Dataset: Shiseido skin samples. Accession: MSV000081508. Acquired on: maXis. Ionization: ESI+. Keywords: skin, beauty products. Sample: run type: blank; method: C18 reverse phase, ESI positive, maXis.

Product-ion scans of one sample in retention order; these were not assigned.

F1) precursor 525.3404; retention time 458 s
strong (>30%): 525.3383 522.5992
medium (5-30%): 523.6118 523.3645 332.3109 331.3027 314.1580 239.1203 199.0951 119.0909

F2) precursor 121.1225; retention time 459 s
strong (>30%): 121.1221 103.1125 79.0750
medium (5-30%): 104.9392 81.0774

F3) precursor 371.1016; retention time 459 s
strong (>30%): 369.2792 355.0756 331.3040
medium (5-30%): 356.0625 353.2914 313.2959 301.0569 299.0656 285.0100 225.2207

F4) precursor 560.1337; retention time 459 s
strong (>30%): 560.1307
medium (5-30%): 517.4362 376.0812 374.1099 243.0497
weak (<5%): 557.4374 518.4470 358.0774 283.1704 281.0623

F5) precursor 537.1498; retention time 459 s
strong (>30%): 475.4092 372.1104 371.0999 363.1754 355.0693 299.0598 225.0450
medium (5-30%): 356.0720 285.0132 223.0638

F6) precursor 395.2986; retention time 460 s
strong (>30%): 395.2972 353.2911
medium (5-30%): 393.2951 375.3218 355.2924 354.2854 336.2153 311.1497 161.1291 149.0796

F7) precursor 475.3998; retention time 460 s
strong (>30%): 475.3997 473.3611 473.2916 307.1130 251.0423 171.0166
medium (5-30%): 364.1593 363.1734 137.0061 121.0144

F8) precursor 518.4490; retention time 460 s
strong (>30%): 518.4445 515.3969 475.3974 171.0125
medium (5-30%): 516.4299 516.3851 476.4055 391.3085 223.1203 173.0098

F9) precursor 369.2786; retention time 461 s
strong (>30%): 369.2821
medium (5-30%): 367.3402 367.2710 355.0807 337.2766 332.2756 299.0598 291.0674 286.1162 255.2453

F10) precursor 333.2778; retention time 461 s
strong (>30%): 333.2775
medium (5-30%): 331.3044 313.2920 271.3026 231.1943 212.0910 201.1752 147.0944
weak (<5%): 331.2118 235.1332

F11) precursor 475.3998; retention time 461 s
strong (>30%): 473.2940 419.2397 363.1747 307.1112 239.1128 171.0161
medium (5-30%): 473.3853 155.0171 153.0658 137.0107

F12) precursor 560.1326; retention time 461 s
strong (>30%): 560.1320 558.4080 557.3730 517.4392 498.2754 497.2860 375.0873 361.0328 343.1694
medium (5-30%): 283.1778

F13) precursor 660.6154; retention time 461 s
strong (>30%): 644.5926 643.5963 391.3093 171.0140
medium (5-30%): 646.5906 645.5850 393.3094 392.3013 175.1331 153.0014

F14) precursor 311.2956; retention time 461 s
strong (>30%): 311.2993 309.3163 309.2827 309.1967 289.1098 281.2903 277.2932 275.2794 157.1297 126.0656

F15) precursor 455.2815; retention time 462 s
strong (>30%): 455.2823
medium (5-30%): 453.4242 453.3219 453.2811 413.2590 395.2807 371.2246 167.1409 97.0562 81.0288

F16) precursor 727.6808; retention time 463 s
strong (>30%): 686.6404 685.6286 391.3081
medium (5-30%): 725.5209 687.6377 644.5892 643.5965 562.4062 171.0182 137.0096

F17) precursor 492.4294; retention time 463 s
strong (>30%): 476.4143 476.3010 475.3963 475.2949 363.1706 307.1090 251.0454 239.1126 223.1132 171.0125

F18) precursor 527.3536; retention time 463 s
strong (>30%): 527.3550 525.3393
medium (5-30%): 525.4235 285.0542 250.9682 246.0613 216.1973
weak (<5%): 487.1998 297.1482 221.1898

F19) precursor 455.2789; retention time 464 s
strong (>30%): 455.2761
medium (5-30%): 453.3555 453.3240 371.2207 273.0698 140.1199
weak (<5%): 189.0192 177.0049 117.0915 95.0176

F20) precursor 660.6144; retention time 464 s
strong (>30%): 644.5817 643.5914 391.3046
medium (5-30%): 645.5817 392.3137 209.1250 186.1227 172.0095 171.0118 117.0896

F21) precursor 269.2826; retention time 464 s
strong (>30%): 267.2929 253.1686 251.2341 238.1657 209.0836 195.0735 139.1647 114.1516 83.0855 81.0699

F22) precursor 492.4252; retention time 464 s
strong (>30%): 476.4070 475.4008 475.2986 363.1683 307.1049 251.0488
medium (5-30%): 476.3034 433.3093 419.2353 171.0115

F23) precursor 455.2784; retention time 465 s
strong (>30%): 455.2814
medium (5-30%): 453.4030 453.2880 269.1565
weak (<5%): 453.3326 392.3121 371.2200 359.3348 167.1840 139.0764

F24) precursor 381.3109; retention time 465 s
strong (>30%): 381.3064 338.3427
medium (5-30%): 379.2868 361.2865 357.1825 259.0483 211.9963 167.0345 163.1466 149.1354

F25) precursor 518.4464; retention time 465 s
strong (>30%): 518.4520 516.3924 477.4011 476.3992 475.3976 407.3012 239.1175 171.0117 137.0075
medium (5-30%): 223.1173

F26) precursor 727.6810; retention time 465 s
strong (>30%): 686.6317 685.6334 643.5847 391.3076
medium (5-30%): 725.5179 687.6564 644.5923 392.3179 171.0209 147.0863

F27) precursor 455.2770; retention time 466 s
strong (>30%): 455.2783
medium (5-30%): 453.3673 453.3155 440.3061 437.6750 423.2443 371.2321 281.2024 227.2300 139.1334

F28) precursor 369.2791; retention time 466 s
strong (>30%): 369.2822
medium (5-30%): 367.3018 359.2767 355.0697 352.3849 239.1141 223.0968 123.1231 101.0654 98.0954

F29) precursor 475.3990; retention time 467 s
strong (>30%): 475.3983 419.2320 363.1691 251.0485 171.0143
medium (5-30%): 473.3601 473.2861 307.1071 239.1117 189.0226

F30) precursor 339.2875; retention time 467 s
strong (>30%): 339.2867
medium (5-30%): 337.3102 337.2294 337.1183 323.1609 322.3141 309.0192 278.2563 225.1601 97.0060

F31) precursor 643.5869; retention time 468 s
strong (>30%): 643.5869 171.0143
medium (5-30%): 407.3020 392.3069 391.3038 172.0142 155.0162 153.0024 137.0091 121.0136

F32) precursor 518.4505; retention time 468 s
strong (>30%): 518.4498 475.4002 171.0141
medium (5-30%): 516.3817 476.4033 391.3018 359.2806 239.1138 227.1290 155.0193

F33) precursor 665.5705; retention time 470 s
strong (>30%): 665.5706 175.1316
medium (5-30%): 663.4279 662.4831 645.5829 425.2121 385.2365 353.2269 291.2226 233.1810

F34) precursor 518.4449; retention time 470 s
strong (>30%): 518.4464 476.3999 475.3967 239.1144 171.0143
medium (5-30%): 516.4279 516.3781 515.3662 477.4004 137.0098

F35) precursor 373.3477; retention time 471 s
strong (>30%): 331.3045
medium (5-30%): 349.3143 347.3410 333.3064 332.3065 313.2967 239.2370 226.9466 149.1050 95.0179

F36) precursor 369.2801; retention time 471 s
strong (>30%): 369.2795
medium (5-30%): 367.3312 367.2463 355.0474 333.2243 311.1264 307.2130 294.0913 254.2469 107.0440

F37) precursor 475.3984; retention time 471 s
strong (>30%): 475.3967
medium (5-30%): 473.3907 473.2957 419.2330 363.1680 307.1103 251.0462 223.1204 172.0125 153.0004

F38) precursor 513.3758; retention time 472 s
strong (>30%): 513.3744 511.3597
medium (5-30%): 433.3217 368.2911 331.2635 256.2305
weak (<5%): 496.4117 409.2916 407.3187 353.2478

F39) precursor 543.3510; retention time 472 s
strong (>30%): 543.3536 287.1111
medium (5-30%): 541.3978 541.3554 302.1406 289.1053 253.9856 247.2105 155.0048 115.1125

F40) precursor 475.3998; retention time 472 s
strong (>30%): 475.4037 419.2380
medium (5-30%): 473.4361 473.3823 473.2883 363.1712 239.1137 172.0114 171.0156 153.0070

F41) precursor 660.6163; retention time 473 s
strong (>30%): 644.5917 643.5851
medium (5-30%): 657.4767 645.5893 642.6124 392.3080 391.3044 175.1302 171.0165 137.0084

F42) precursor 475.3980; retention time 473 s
strong (>30%): 475.3951 473.2922 239.1111 171.0147
medium (5-30%): 473.3984 473.3543 419.2353 363.1823 225.1167 153.0034

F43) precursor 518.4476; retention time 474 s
strong (>30%): 518.4484 476.4106 475.4007 391.3052 171.0125
medium (5-30%): 516.4396 515.3759 223.1259 155.0386 153.0043

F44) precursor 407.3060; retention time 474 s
strong (>30%): 405.3254 349.2390 317.1805 297.1237 220.8386 193.1164 172.9962 140.0789 140.0420 109.0283

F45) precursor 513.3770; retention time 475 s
strong (>30%): 513.3770 511.3615
weak (<5%): 497.3920 475.3972 471.3669 368.2838 359.7809 249.1443 239.1154 171.0202

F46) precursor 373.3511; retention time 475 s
strong (>30%): 331.3057
medium (5-30%): 371.2819 371.2020 370.2917 349.3174 332.3099 313.2911 255.2089 115.1131 95.0144

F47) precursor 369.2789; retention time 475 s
strong (>30%): 369.2766
medium (5-30%): 367.3785 367.2688 359.2781 326.2511 177.1636 137.1272 132.0860 107.0834 95.0201

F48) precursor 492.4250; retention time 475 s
strong (>30%): 476.3983 475.3964 433.2990 171.0112
medium (5-30%): 490.3889 477.4004 474.3816 473.3868 472.3719 239.1111

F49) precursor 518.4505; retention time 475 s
strong (>30%): 516.4246 515.4154 515.3633 476.4054 475.3951 392.3000 391.3066 239.1171 171.0116 137.0101

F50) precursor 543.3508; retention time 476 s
strong (>30%): 543.3478
medium (5-30%): 541.3361 525.4448 523.4125 515.4215 455.2936 441.1994 317.1324 288.1078 287.1083

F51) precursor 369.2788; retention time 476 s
strong (>30%): 369.2806
medium (5-30%): 367.2845 359.7846 355.0710 266.9978 265.2574 218.1962 175.0750 123.1177 119.0543

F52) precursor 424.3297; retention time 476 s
strong (>30%): 408.2960 407.3009 171.0165
medium (5-30%): 369.2445 351.3094 325.1781 258.2210 195.1398 193.1278 185.0627

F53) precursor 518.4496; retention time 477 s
strong (>30%): 518.4478 476.4184 475.3976 391.3039 239.1154 171.0137 121.0146
medium (5-30%): 516.3562 515.3789 172.0131

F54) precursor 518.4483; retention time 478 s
strong (>30%): 518.4487 475.3966
medium (5-30%): 515.3768 477.4041 467.3346 391.3082 239.1147 221.1022 171.0168 137.0115

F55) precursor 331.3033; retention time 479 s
strong (>30%): 331.3033
medium (5-30%): 313.2961 269.2855 147.0866
weak (<5%): 329.2255 167.1135 131.0868 117.0713 110.1050 77.0040

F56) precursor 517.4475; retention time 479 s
strong (>30%): 517.4422 475.3999
medium (5-30%): 515.3817 514.3699 476.4049 239.1210 223.1179 171.0119 137.0078 121.0148

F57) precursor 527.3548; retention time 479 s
strong (>30%): 527.3542 525.3431
medium (5-30%): 525.4120 524.4222 509.3380 507.4241
weak (<5%): 455.3030 324.2183 195.0666 171.0145

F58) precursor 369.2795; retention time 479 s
strong (>30%): 369.2796
medium (5-30%): 367.3618 367.2736 351.2754 328.2455 312.3280 193.1526 175.0346 121.1144 101.0585

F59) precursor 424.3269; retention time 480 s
strong (>30%): 409.2965 408.3020 405.3623 289.2917 245.2227 222.2037 192.1786 151.0223 149.1382 90.9759

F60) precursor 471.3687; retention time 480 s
strong (>30%): 471.3672 469.2970 239.1113 171.0154
medium (5-30%): 431.2815 409.2746 408.3078 215.0465 172.1156 155.0254

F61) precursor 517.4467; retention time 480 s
strong (>30%): 517.4536 515.3851 514.3907 476.4042 475.3937 171.0168
medium (5-30%): 223.1175 155.0155 153.0038 141.0970

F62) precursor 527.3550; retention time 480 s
strong (>30%): 527.3569 525.3443
medium (5-30%): 506.4547 358.7711 218.1530 205.0922 169.0166 163.0730 139.0770 123.0849

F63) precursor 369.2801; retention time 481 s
strong (>30%): 369.2789
medium (5-30%): 367.3617 367.3142 351.3214 324.3224 313.0970 309.2773 227.1714 114.0880 95.0841

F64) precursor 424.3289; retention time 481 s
strong (>30%): 408.3029 407.3042
medium (5-30%): 377.3595 340.3563 258.0415 256.0498 179.0371 177.1601 169.0356 165.1606

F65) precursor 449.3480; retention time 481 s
strong (>30%): 407.2982 171.0142
medium (5-30%): 449.3437 447.4043 447.3323 433.2886 415.3660 409.3569 409.2781 408.3075

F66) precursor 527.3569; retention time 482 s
strong (>30%): 527.3544 525.3359
medium (5-30%): 525.3981 525.2872 510.3546 381.2515 331.3030 311.2013 254.9802 240.9242

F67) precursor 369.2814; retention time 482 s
strong (>30%): 369.2796 329.2502 315.1855
medium (5-30%): 367.3700 351.3872 311.1905 159.1156 147.1185 129.0537 95.0299

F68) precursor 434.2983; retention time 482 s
strong (>30%): 434.2994 432.3039 432.2623 419.3745 332.3062 331.3036 247.0095 229.0007 213.0048 180.9824

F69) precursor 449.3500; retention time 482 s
strong (>30%): 447.2940 409.2774 407.3012 171.0148
medium (5-30%): 447.3905 389.2886 229.0129 172.0092 154.0076 121.1000

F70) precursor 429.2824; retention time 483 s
strong (>30%): 429.2848
medium (5-30%): 427.2993
weak (<5%): 407.3160 324.3167 303.2706 219.1399 189.0198 185.0652 155.1165 155.0359

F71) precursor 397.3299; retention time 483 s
strong (>30%): 397.3257
medium (5-30%): 367.3913 356.2814 354.2986 167.1523 113.0929 111.1152
weak (<5%): 355.3053 312.0695 248.2273

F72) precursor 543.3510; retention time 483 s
strong (>30%): 543.3503
medium (5-30%): 541.4218 541.3344 525.3989 524.4115 331.2270 319.1292 317.1226 287.1071 201.0409

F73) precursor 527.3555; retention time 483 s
strong (>30%): 527.3537 525.3378
medium (5-30%): 524.5934 385.2159 379.3464 276.9434 216.0469 195.1432 169.1207 101.0580

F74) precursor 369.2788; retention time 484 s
strong (>30%): 369.2820 367.2685
medium (5-30%): 367.3765 356.0888 355.0716 331.3011 268.2607 225.2577 193.1970 95.0189

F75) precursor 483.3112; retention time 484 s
strong (>30%): 483.3164
medium (5-30%): 481.3628 480.3701 444.3164 437.1570 369.2523 251.2315 227.1642 211.1326 167.0581

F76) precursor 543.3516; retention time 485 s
strong (>30%): 543.3548 455.3017 287.1119
medium (5-30%): 541.3398 515.4155 343.1330 321.1458 317.1258 301.1230 195.1030

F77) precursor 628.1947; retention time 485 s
strong (>30%): 445.1240 371.1024 359.0247 355.0668 299.0609 285.0093 223.0638
medium (5-30%): 357.0633 356.0729 281.0473

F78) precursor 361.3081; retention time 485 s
strong (>30%): 361.3057
medium (5-30%): 359.2898 359.2161 341.2607 323.2317 321.3201 315.1706 288.2002 234.1770 125.0741

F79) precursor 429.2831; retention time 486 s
strong (>30%): 429.2824
medium (5-30%): 427.2969 167.0541
weak (<5%): 411.3491 411.3232 389.2995 355.2582 341.2356 191.0104 96.0295

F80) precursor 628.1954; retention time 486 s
strong (>30%): 372.1029 371.0998 355.0688
medium (5-30%): 373.0949 357.0688 300.0620 287.0059 285.0090 281.0536 223.0639

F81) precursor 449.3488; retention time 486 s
strong (>30%): 449.3463 447.3912 447.2873 409.2753 407.2963 369.2973 261.0007 251.0484 233.0385 179.0073

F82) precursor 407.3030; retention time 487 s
strong (>30%): 407.3004 405.2927 201.0904 173.0939 172.0081 169.0350 165.0881 155.0106 139.0721 116.0936

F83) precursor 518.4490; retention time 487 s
strong (>30%): 518.4535 476.3984 475.3969 171.0107
medium (5-30%): 516.3920 515.3629 391.3056 239.1130 223.1176 121.0147

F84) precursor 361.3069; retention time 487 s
strong (>30%): 361.3082
medium (5-30%): 359.3314 359.2903 359.1803 345.2480 323.3103 315.1945 260.0560 153.0898 135.0837

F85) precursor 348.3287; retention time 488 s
strong (>30%): 332.3038 331.3040
medium (5-30%): 346.2962 332.3448 330.2834 273.9996 247.2157 219.1748 201.1229 131.0828

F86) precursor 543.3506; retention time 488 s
strong (>30%): 543.3469 287.1093
medium (5-30%): 541.3486 524.9175 524.4037 455.2995 360.1012 299.1132 239.1126 212.9749

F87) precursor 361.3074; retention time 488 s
strong (>30%): 361.3075
medium (5-30%): 359.3440 359.2397 343.1155 342.3515 251.2637 206.0981

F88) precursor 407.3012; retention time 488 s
strong (>30%): 407.2964 405.3366 405.2752 202.1594 174.9971 172.9912 171.0164 99.0778
medium (5-30%): 391.3599 304.2337

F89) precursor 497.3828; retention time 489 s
strong (>30%): 497.3819
weak (<5%): 495.3791 494.5807 334.0483 293.2043 273.0236 207.1393 177.1115 172.0153 165.0515

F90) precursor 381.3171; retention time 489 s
strong (>30%): 381.3189 379.3178 379.2920
medium (5-30%): 365.3209 363.3173 208.1279 173.1539 123.1133 111.1213 83.0892

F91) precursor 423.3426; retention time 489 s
strong (>30%): 423.3401 409.2928 397.2278 283.1028 185.1533 172.1449 171.0155
medium (5-30%): 282.2730 179.0819 117.0913

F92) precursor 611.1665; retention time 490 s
strong (>30%): 371.1018 355.0691 223.0615
medium (5-30%): 445.1193 373.0942 372.1031 359.0264 356.0774 285.0141 266.9955

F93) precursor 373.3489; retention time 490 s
strong (>30%): 332.3042 331.3049
medium (5-30%): 349.3130 333.2973 313.2892 147.0893 131.0871 117.0738
weak (<5%): 350.3127 314.2897

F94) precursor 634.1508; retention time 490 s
strong (>30%): 634.1479
medium (5-30%): 375.1068 374.1075 373.1000 357.0702 301.0671 228.0227 223.0641
weak (<5%): 449.1194 287.0137

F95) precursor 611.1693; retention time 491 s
strong (>30%): 445.1185 373.0829 372.1012 371.1015 356.0720 355.0717 299.0591 224.0638 223.0629
medium (5-30%): 268.9816

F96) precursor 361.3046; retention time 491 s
strong (>30%): 359.2316 359.1989 345.3168 329.3114 290.2853 274.1526 191.0161 175.0991 107.0880

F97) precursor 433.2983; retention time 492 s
strong (>30%): 433.2979 251.0473
medium (5-30%): 281.1067 267.0908 247.0123 230.9999 229.0052 213.0090 198.9905 194.9955

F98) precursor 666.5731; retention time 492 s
strong (>30%): 666.5767
medium (5-30%): 664.4941 664.4390 663.9269 651.5134 647.5884 646.5849 593.2912 175.1302 115.0760

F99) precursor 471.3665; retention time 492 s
strong (>30%): 471.3647 469.3126 239.1150 215.0546 171.0165 153.0056
medium (5-30%): 427.3491 416.2618 149.0443 90.9778

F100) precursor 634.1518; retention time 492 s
strong (>30%): 634.1458 451.1903 358.0674 357.0779 329.2846 233.1722 173.1583 157.0815 149.1379 89.0579
